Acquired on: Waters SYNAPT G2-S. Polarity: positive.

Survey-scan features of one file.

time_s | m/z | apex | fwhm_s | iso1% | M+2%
1051 | 401.805 | 5.7e2 | 67 | - | -
1051 | 461.775 | 3.8e2 | 20 | - | -
1051 | 424.896 | 3.4e2 | 36 | - | -
1051 | 403.798 | 3.1e2 | 20 | - | -
1051 | 269.876 | 2.9e2 | 24 | - | -
1051 | 376.849 | 2.8e2 | 67 | - | -
1051 | 308.874 | 2.6e2 | 39 | - | -
1051 | 361.814 | 2.6e2 | 28 | - | -
1051 | 404.807 | 2.3e2 | 33 | - | -
1054 | 345.854 | 5.4e2 | 100 | - | -
1054 | 412.800 | 4.8e2 | 41 | - | -
1054 | 421.779 | 3.8e2 | 36 | - | -
1054 | 552.739 | 3.4e2 | 39 | - | -
1054 | 309.852 | 3.3e2 | 52 | - | -
1054 | 475.807 | 3.2e2 | 52 | - | -
1054 | 553.742 | 2.7e2 | 59 | - | -
1054 | 195.912 | 2.6e2 | 67 | - | -
1054 | 445.772 | 2.6e2 | 36 | - | -
1054 | 441.800 | 2.6e2 | 44 | - | -
1054 | 505.808 | 2.4e2 | 24 | - | -
1054 | 416.831 | 2.4e2 | 24 | - | -
1054 | 346.817 | 1.9e2 | 52 | - | -
1059 | 348.073 | 7.5e2 | 33 | - | -
1059 | 396.788 | 5.4e2 | 118 | - | -
1059 | 470.796 | 5.0e2 | 111 | - | -
1059 | 429.767 | 3.9e2 | 107 | - | -
1059 | 456.761 | 3.8e2 | 96 | - | -
1059 | 323.829 | 3.2e2 | 100 | - | -
1059 | 542.320 | 2.8e2 | 31 | - | -
1059 | 386.804 | 2.7e2 | 31 | - | -
1059 | 435.778 | 2.4e2 | 36 | - | -
1062 | 434.780 | 3.5e2 | 44 | - | -
1062 | 401.811 | 2.9e2 | 31 | - | -
1067 | 479.747 | 3.4e2 | 51 | - | -
1067 | 448.771 | 2.5e2 | 64 | - | -
1070 | 330.845 | 4.8e2 | 136 | - | -
1070 | 362.929 | 4.7e2 | 36 | - | -
1070 | 325.837 | 4.2e2 | 48 | - | -
1070 | 309.855 | 3.8e2 | 28 | - | -
1070 | 425.787 | 3.0e2 | 48 | - | -
1070 | 309.937 | 2.6e2 | 36 | - | -
1070 | 302.822 | 2.6e2 | 28 | - | -
1070 | 635.138 | 2.3e2 | 20 | - | -
1074 | 334.818 | 5.2e2 | 52 | - | -
1074 | 240.880 | 5.0e2 | 31 | - | -
1074 | 341.831 | 3.1e2 | 28 | - | -
1074 | 355.809 | 2.8e2 | 31 | - | -
1074 | 390.818 | 2.7e2 | 33 | - | -
1074 | 135.003 | 2.6e2 | 44 | - | -
1074 | 506.736 | 2.2e2 | 41 | - | -
1074 | 441.786 | 1.9e2 | 48 | - | -
1078 | 365.103 | 7.0e2 | 64 | - | -
1078 | 308.866 | 6.5e2 | 111 | - | -
1078 | 385.835 | 5.5e2 | 31 | - | -
1078 | 469.791 | 4.7e2 | 100 | - | -
1078 | 340.842 | 3.0e2 | 131 | - | -
1078 | 414.768 | 3.0e2 | 33 | - | -
1078 | 370.053 | 2.7e2 | 103 | - | -
1078 | 453.792 | 2.5e2 | 67 | - | -
1078 | 395.790 | 2.3e2 | 36 | - | -
1082 | 503.754 | 3.1e2 | 44 | - | -
1082 | 441.761 | 2.4e2 | 43 | - | -
1082 | 421.773 | 2.1e2 | 56 | - | -
1082 | 413.796 | 2.1e2 | 33 | - | -
1082 | 450.745 | 1.8e2 | 36 | - | -
1082 | 484.730 | 1.7e2 | 33 | - | -
1082 | 560.914 | 1.7e2 | 36 | - | -
1087 | 453.783 | 4.8e2 | 44 | - | -
1087 | 335.855 | 4.1e2 | 39 | - | -
1087 | 386.844 | 3.7e2 | 131 | - | -
1087 | 360.890 | 3.7e2 | 56 | - | -
1087 | 467.793 | 3.4e2 | 175 | - | -
1087 | 438.826 | 2.7e2 | 52 | - | -
1087 | 407.781 | 2.7e2 | 20 | - | -
1087 | 345.860 | 2.5e2 | 44 | - | -
1087 | 507.744 | 2.0e2 | 43 | - | -
1087 | 480.942 | 2.0e2 | 60 | - | -
1087 | 480.742 | 1.9e2 | 36 | - | -
1090 | 367.831 | 7.0e2 | 56 | - | -
1090 | 414.271 | 5.6e2 | 24 | - | -
1090 | 350.891 | 5.5e2 | 207 | - | -
1090 | 262.863 | 3.9e2 | 36 | - | -
1090 | 429.775 | 3.0e2 | 44 | - | -
1090 | 345.847 | 2.9e2 | 31 | - | -
1090 | 403.806 | 2.9e2 | 39 | - | -
1090 | 456.758 | 2.8e2 | 39 | - | -
1090 | 391.819 | 2.6e2 | 24 | - | -
1090 | 409.818 | 2.5e2 | 23 | - | -
1090 | 486.768 | 2.3e2 | 33 | - | -
1090 | 428.764 | 2.3e2 | 39 | - | -
1090 | 387.831 | 2.2e2 | 48 | - | -
1090 | 478.744 | 1.5e2 | 44 | - | -
1095 | 251.898 | 2.1e2 | 51 | - | -
1098 | 360.885 | 6.4e2 | 31 | - | -
1098 | 418.771 | 4.2e2 | 44 | - | -
1098 | 337.864 | 3.9e2 | 52 | - | -
1098 | 664.176 | 3.8e2 | 31 | - | -
1098 | 429.242 | 3.5e2 | 44 | - | -
1098 | 441.796 | 3.2e2 | 59 | - | -
1098 | 417.810 | 2.6e2 | 51 | - | -
1098 | 355.801 | 2.6e2 | 43 | - | -
1098 | 422.859 | 2.4e2 | 39 | - | -
1098 | 420.777 | 2.1e2 | 33 | - | -
1098 | 367.798 | 2.1e2 | 59 | - | -
1102 | 318.853 | 5.9e2 | 100 | - | -
1102 | 554.746 | 4.0e2 | 31 | - | -
1102 | 334.826 | 3.7e2 | 23 | - | -
1102 | 319.854 | 3.5e2 | 52 | - | -
1102 | 363.857 | 3.2e2 | 116 | - | -
1102 | 308.861 | 3.2e2 | 41 | - | -
1102 | 414.799 | 2.4e2 | 56 | - | -
1102 | 323.835 | 2.4e2 | 72 | - | -
1102 | 355.076 | 2.2e2 | 23 | - | -
1102 | 262.921 | 2.1e2 | 69 | - | -
1102 | 531.761 | 2.0e2 | 31 | - | -
1106 | 347.851 | 6.2e2 | 41 | - | -
1106 | 282.900 | 2.7e2 | 28 | - | -
1106 | 484.112 | 2.7e2 | 56 | - | -
1106 | 408.783 | 2.6e2 | 36 | - | -
1106 | 361.822 | 2.4e2 | 62 | - | -
1106 | 407.793 | 2.2e2 | 48 | - | -
1110 | 385.840 | 1.2e3 | 163 | - | -
1110 | 309.860 | 4.6e2 | 39 | - | -
1110 | 308.873 | 4.5e2 | 28 | - | -
1110 | 457.765 | 4.3e2 | 111 | - | -
1110 | 387.837 | 3.4e2 | 48 | - | -
1114 | 391.813 | 3.9e2 | 41 | - | -
1114 | 461.768 | 3.8e2 | 75 | - | -
1114 | 385.808 | 2.4e2 | 28 | - | -
1114 | 362.819 | 1.9e2 | 31 | - | -
1114 | 239.878 | 1.8e2 | 28 | - | -
1114 | 479.772 | 1.8e2 | 39 | - | -
1114 | 539.742 | 1.5e2 | 28 | - | -
1114 | 509.735 | 1.5e2 | 52 | - | -
1118 | 664.167 | 5.6e2 | 67 | - | -
1118 | 394.790 | 3.8e2 | 90 | - | -
1118 | 357.804 | 3.8e2 | 75 | - | -
1118 | 412.800 | 3.7e2 | 39 | - | -
1118 | 427.786 | 2.8e2 | 41 | - | -
1118 | 424.899 | 2.5e2 | 43 | - | -
1118 | 363.813 | 2.4e2 | 44 | - | -
1118 | 398.831 | 2.4e2 | 31 | - | -
1118 | 437.808 | 2.1e2 | 31 | - | -
1118 | 319.850 | 2.0e2 | 16 | - | -
1118 | 429.798 | 1.7e2 | 39 | - | -
1118 | 434.742 | 1.6e2 | 24 | - | -
1123 | 379.823 | 6.5e2 | 103 | - | -
1123 | 389.812 | 3.8e2 | 80 | - | -
1123 | 411.799 | 3.0e2 | 48 | - | -
1123 | 424.892 | 2.6e2 | 64 | - | -
1123 | 480.785 | 2.4e2 | 100 | - | -
1123 | 492.770 | 2.2e2 | 60 | - | -
1123 | 332.845 | 2.1e2 | 60 | - | -
1123 | 503.759 | 1.7e2 | 31 | - | -
1123 | 248.881 | 1.6e2 | 28 | - | -
1126 | 402.806 | 6.9e2 | 33 | - | -
1126 | 311.839 | 4.9e2 | 20 | - | -
1126 | 501.765 | 3.1e2 | 28 | - | -
1126 | 347.843 | 2.5e2 | 20 | - | -
1126 | 280.867 | 1.9e2 | 33 | - | -
1126 | 499.768 | 1.9e2 | 33 | - | -
1126 | 402.771 | 1.8e2 | 24 | - | -
1126 | 209.927 | 1.8e2 | 77 | - | -
1126 | 556.721 | 1.8e2 | 20 | - | -
1126 | 478.743 | 1.7e2 | 28 | - | -
1129 | 301.846 | 7.1e2 | 95 | - | -
1129 | 387.804 | 4.1e2 | 28 | - | -
1129 | 302.076 | 3.7e2 | 56 | - | -
1129 | 355.068 | 3.4e2 | 28 | - | -
1129 | 409.820 | 3.1e2 | 23 | - | -
1129 | 421.780 | 3.0e2 | 43 | - | -
1129 | 635.141 | 1.7e2 | 33 | - | -
1134 | 439.789 | 5.8e2 | 28 | - | -
1134 | 335.868 | 4.0e2 | 36 | - | -
1134 | 467.783 | 3.7e2 | 56 | - | -
1134 | 377.853 | 3.1e2 | 62 | - | -
1134 | 430.774 | 2.4e2 | 44 | - | -
1134 | 546.732 | 2.2e2 | 43 | - | -
1134 | 269.875 | 2.1e2 | 36 | - | -
1134 | 602.732 | 2.0e2 | 39 | - | -
1137 | 275.891 | 4.4e2 | 35 | - | -
1137 | 484.760 | 2.7e2 | 105 | - | -
1137 | 393.826 | 2.3e2 | 56 | - | -
1137 | 395.824 | 2.1e2 | 44 | - | -
1137 | 476.769 | 1.9e2 | 80 | - | -
1137 | 448.813 | 1.8e2 | 75 | - | -
1137 | 540.713 | 1.6e2 | 33 | - | -
1142 | 318.852 | 4.9e2 | 36 | - | -
1142 | 336.860 | 3.8e2 | 28 | - | -
1142 | 429.238 | 3.5e2 | 60 | - | -
1142 | 324.829 | 3.0e2 | 44 | - | -
1142 | 269.914 | 2.9e2 | 64 | - | -
1142 | 316.867 | 2.9e2 | 92 | - | -
1142 | 371.835 | 2.6e2 | 79 | - | -
1142 | 441.298 | 2.6e2 | 59 | - | -
1142 | 407.786 | 2.3e2 | 44 | - | -
1142 | 310.871 | 1.8e2 | 24 | - | -
1142 | 377.827 | 1.6e2 | 39 | - | -
1142 | 445.795 | 1.5e2 | 31 | - | -
1146 | 428.034 | 4.5e2 | 139 | - | -
1146 | 364.825 | 4.0e2 | 28 | - | -
1146 | 325.837 | 3.5e2 | 103 | - | -
1146 | 418.877 | 3.2e2 | 48 | - | -
1146 | 468.754 | 3.1e2 | 48 | - | -
1146 | 339.826 | 3.1e2 | 33 | - | -
1146 | 331.847 | 2.8e2 | 36 | - | -
1146 | 418.773 | 2.8e2 | 39 | - | -
1146 | 507.751 | 2.6e2 | 41 | - | -
1146 | 429.764 | 2.6e2 | 39 | - | -
1146 | 382.836 | 2.4e2 | 48 | - | -
1150 | 395.799 | 3.5e2 | 12 | - | -
1150 | 397.800 | 3.1e2 | 67 | - | -
1150 | 524.749 | 2.5e2 | 72 | - | -
1154 | 357.843 | 7.2e2 | 79 | - | -
1154 | 330.849 | 4.4e2 | 23 | - | -
1154 | 375.816 | 3.7e2 | 39 | - | -
1154 | 428.042 | 3.3e2 | 48 | - | -
1154 | 289.857 | 3.0e2 | 64 | - | -
1154 | 380.809 | 2.4e2 | 33 | - | -
1154 | 363.823 | 2.4e2 | 33 | - | -
1154 | 355.809 | 2.2e2 | 51 | - | -
1154 | 340.830 | 2.0e2 | 31 | - | -
1157 | 285.878 | 5.7e2 | 36 | - | -
1157 | 262.860 | 4.6e2 | 64 | - | -
1157 | 400.809 | 2.9e2 | 23 | - | -
1157 | 470.790 | 2.4e2 | 64 | - | -
1157 | 553.750 | 2.3e2 | 56 | - | -
1157 | 613.154 | 2.1e2 | 24 | - | -
1157 | 383.839 | 2.0e2 | 36 | - | -
1157 | 387.808 | 1.9e2 | 23 | - | -
1157 | 486.758 | 1.9e2 | 64 | - | -
1157 | 339.801 | 1.7e2 | 28 | - | -
1157 | 414.796 | 1.6e2 | 24 | - | -
1162 | 292.897 | 9.2e2 | 123 | - | -
1162 | 403.806 | 3.0e2 | 39 | - | -
1162 | 389.780 | 2.5e2 | 88 | - | -
1162 | 262.922 | 2.3e2 | 24 | - | -
1162 | 276.916 | 2.2e2 | 33 | - | -
1162 | 479.741 | 2.2e2 | 21 | - | -
1162 | 489.736 | 2.2e2 | 36 | - | -
1162 | 342.838 | 1.9e2 | 64 | - | -
1162 | 497.117 | 1.8e2 | 28 | - | -
1162 | 499.756 | 1.6e2 | 36 | - | -
1165 | 360.885 | 6.9e2 | 51 | - | -
1165 | 492.776 | 3.7e2 | 80 | - | -
1165 | 337.865 | 3.3e2 | 59 | - | -
1165 | 376.852 | 3.2e2 | 64 | - | -
1165 | 354.870 | 3.1e2 | 35 | - | -
1165 | 286.921 | 3.1e2 | 28 | - | -
1165 | 475.808 | 3.1e2 | 28 | - | -
1165 | 151.922 | 3.0e2 | 95 | - | -
1165 | 371.803 | 2.6e2 | 98 | - | -
1165 | 454.788 | 2.3e2 | 67 | - | -
1165 | 400.796 | 2.2e2 | 33 | - | -
1165 | 625.715 | 2.1e2 | 23 | - | -
1165 | 435.788 | 2.1e2 | 48 | - | -
1165 | 414.841 | 2.1e2 | 28 | - | -
1165 | 349.817 | 2.0e2 | 43 | - | -
1165 | 480.944 | 1.7e2 | 79 | - | -
1170 | 365.106 | 6.6e2 | 28 | - | -
1170 | 328.879 | 6.0e2 | 51 | - | -
1170 | 335.869 | 4.7e2 | 16 | - | -
1170 | 391.809 | 3.5e2 | 23 | - | -
1170 | 463.770 | 3.5e2 | 31 | - | -
1170 | 380.827 | 3.1e2 | 24 | - | -
1170 | 479.748 | 3.0e2 | 75 | - | -
1173 | 386.837 | 3.0e2 | 87 | - | -
1173 | 453.791 | 2.7e2 | 31 | - | -
1173 | 368.827 | 2.6e2 | 24 | - | -
1173 | 304.893 | 2.5e2 | 72 | - | -
1173 | 295.877 | 1.6e2 | 28 | - | -
1173 | 479.783 | 1.6e2 | 28 | - | -
1173 | 334.816 | 1.5e2 | 33 | - | -
1178 | 397.787 | 2.7e2 | 44 | - | -
1178 | 401.813 | 2.4e2 | 15 | - | -
1178 | 230.888 | 2.0e2 | 39 | - | -
1178 | 241.883 | 2.0e2 | 36 | - | -
1178 | 388.827 | 1.6e2 | 36 | - | -
1182 | 290.856 | 5.6e2 | 44 | - | -
1182 | 399.809 | 3.9e2 | 23 | - | -
1182 | 446.763 | 3.2e2 | 39 | - | -
1182 | 317.820 | 3.0e2 | 92 | - | -
1182 | 496.337 | 2.4e2 | 52 | - | -
1182 | 201.886 | 2.3e2 | 31 | - | -
1182 | 497.742 | 2.0e2 | 64 | - | -
1182 | 430.770 | 1.8e2 | 48 | - | -
1182 | 480.776 | 1.7e2 | 52 | - | -
1185 | 339.834 | 8.5e2 | 56 | - | -
1185 | 295.834 | 6.2e2 | 67 | - | -
1185 | 330.846 | 6.1e2 | 28 | - | -
1185 | 275.888 | 5.0e2 | 36 | - | -
1185 | 264.862 | 3.0e2 | 67 | - | -
1185 | 140.960 | 2.7e2 | 28 | - | -
1185 | 431.806 | 2.6e2 | 33 | - | -
1185 | 441.789 | 2.5e2 | 69 | - | -
1185 | 486.765 | 1.9e2 | 39 | - | -
1185 | 216.941 | 1.7e2 | 43 | - | -
1185 | 358.813 | 1.2e2 | 36 | - | -
1190 | 331.842 | 3.8e2 | 100 | - | -
1190 | 324.834 | 3.7e2 | 147 | - | -
1190 | 251.900 | 3.3e2 | 28 | - | -
1190 | 477.772 | 3.3e2 | 48 | - | -
1190 | 370.051 | 3.1e2 | 123 | - | -
1190 | 459.795 | 2.2e2 | 33 | - | -
1190 | 556.719 | 2.2e2 | 63 | - | -
1190 | 369.797 | 2.1e2 | 64 | - | -
1190 | 367.802 | 1.9e2 | 33 | - | -
1190 | 362.827 | 1.9e2 | 15 | - | -
1190 | 457.796 | 1.4e2 | 23 | - | -
1193 | 224.912 | 5.0e2 | 147 | - | -
1193 | 309.863 | 4.6e2 | 92 | - | -
1193 | 391.814 | 3.9e2 | 115 | - | -
1193 | 368.834 | 3.2e2 | 56 | - | -
1193 | 469.755 | 3.0e2 | 20 | - | -
1193 | 345.860 | 3.0e2 | 59 | - | -
1193 | 387.841 | 2.7e2 | 64 | - | -
1193 | 363.868 | 2.3e2 | 24 | - | -
1193 | 475.801 | 1.9e2 | 28 | - | -
1193 | 434.744 | 1.8e2 | 64 | - | -
1193 | 355.805 | 1.7e2 | 16 | - | -
1198 | 399.802 | 7.3e2 | 36 | - | -
1198 | 373.811 | 5.8e2 | 43 | - | -
1198 | 439.794 | 4.1e2 | 56 | 39 | -
1198 | 412.793 | 3.8e2 | 107 | - | -
1198 | 389.816 | 3.0e2 | 84 | - | -
1198 | 464.082 | 2.8e2 | 72 | - | -
1198 | 347.840 | 2.5e2 | 28 | - | -
1198 | 387.808 | 2.3e2 | 21 | - | -
1198 | 407.781 | 2.2e2 | 51 | - | -
1198 | 411.800 | 1.7e2 | 28 | - | -
1198 | 343.841 | 1.4e2 | 20 | - | -
1201 | 365.104 | 8.2e2 | 108 | - | -
1201 | 386.802 | 2.6e2 | 36 | - | -
1201 | 353.836 | 2.5e2 | 59 | - | -
1201 | 468.760 | 2.5e2 | 20 | - | -
1201 | 248.883 | 2.5e2 | 41 | - | -
1201 | 354.872 | 2.3e2 | 31 | - | -
1201 | 299.832 | 2.2e2 | 36 | - | -
1206 | 462.780 | 3.2e2 | 36 | - | -
1206 | 451.749 | 3.2e2 | 56 | - | -
1206 | 439.817 | 1.8e2 | 28 | - | -
1209 | 345.853 | 4.6e2 | 147 | - | -
1209 | 304.886 | 3.4e2 | 48 | - | -
1209 | 418.775 | 2.9e2 | 67 | - | -
1209 | 382.830 | 2.8e2 | 143 | - | -
1209 | 416.776 | 2.1e2 | 39 | - | -
1209 | 266.883 | 1.5e2 | 20 | - | -
1213 | 269.910 | 5.8e2 | 88 | - | -
1213 | 412.763 | 4.8e2 | 24 | - | -
1213 | 295.875 | 4.2e2 | 28 | - | -
1213 | 507.744 | 3.0e2 | 35 | - | -
1213 | 389.809 | 2.9e2 | 64 | - | -
1213 | 364.820 | 2.6e2 | 31 | - | -
1213 | 315.857 | 2.3e2 | 28 | - | -
1213 | 252.904 | 2.0e2 | 48 | - | -
1213 | 408.851 | 1.7e2 | 33 | - | -
1218 | 385.842 | 1.1e3 | 92 | - | -
1218 | 363.862 | 4.9e2 | 56 | - | -
1218 | 417.812 | 3.3e2 | 44 | - | -
1218 | 391.803 | 3.0e2 | 35 | - | -
1218 | 331.850 | 2.9e2 | 28 | - | -
1218 | 302.885 | 2.6e2 | 44 | - | -
1218 | 447.801 | 1.9e2 | 52 | - | -
1218 | 319.849 | 1.8e2 | 24 | - | -
1221 | 218.927 | 4.9e2 | 23 | - | -
1221 | 341.836 | 4.3e2 | 64 | - | -
1221 | 434.782 | 3.5e2 | 23 | - | -
1221 | 257.887 | 3.3e2 | 103 | - | -
1221 | 391.821 | 3.0e2 | 77 | - | -
1221 | 424.893 | 2.8e2 | 172 | - | -
1221 | 394.786 | 2.8e2 | 43 | - | -
1221 | 296.837 | 2.6e2 | 41 | - | -
1221 | 408.785 | 2.5e2 | 43 | - | -
1221 | 217.857 | 2.0e2 | 28 | - | -
1221 | 296.869 | 1.4e2 | 33 | - | -
1226 | 318.856 | 7.2e2 | 67 | - | -
1226 | 414.268 | 6.7e2 | 151 | - | -
1226 | 407.816 | 4.9e2 | 90 | - | -
1226 | 437.820 | 3.3e2 | 51 | - | -
1226 | 347.820 | 3.1e2 | 56 | - | -
1226 | 485.793 | 2.6e2 | 35 | - | -
1226 | 281.860 | 2.6e2 | 111 | - | -
1226 | 399.792 | 2.4e2 | 44 | - | -
1226 | 358.845 | 2.2e2 | 28 | - | -
1226 | 449.780 | 2.2e2 | 36 | - | -
1229 | 262.860 | 6.9e2 | 64 | - | -
1229 | 328.876 | 6.1e2 | 115 | - | -
1229 | 314.876 | 4.3e2 | 87 | - | -
1229 | 470.789 | 3.1e2 | 88 | - | -
1229 | 227.884 | 3.0e2 | 75 | - | -
1229 | 447.768 | 2.5e2 | 48 | - | -
1229 | 266.916 | 2.2e2 | 24 | - | -
1229 | 554.747 | 2.2e2 | 31 | - | -
1229 | 429.767 | 2.1e2 | 39 | - | -
1234 | 311.835 | 5.2e2 | 115 | - | -
1234 | 447.808 | 4.3e2 | 160 | - | -
1234 | 430.913 | 3.5e2 | 56 | - | -
1234 | 385.805 | 3.1e2 | 60 | - | -
1234 | 387.837 | 2.9e2 | 52 | - | -
1234 | 408.827 | 2.9e2 | 107 | - | -
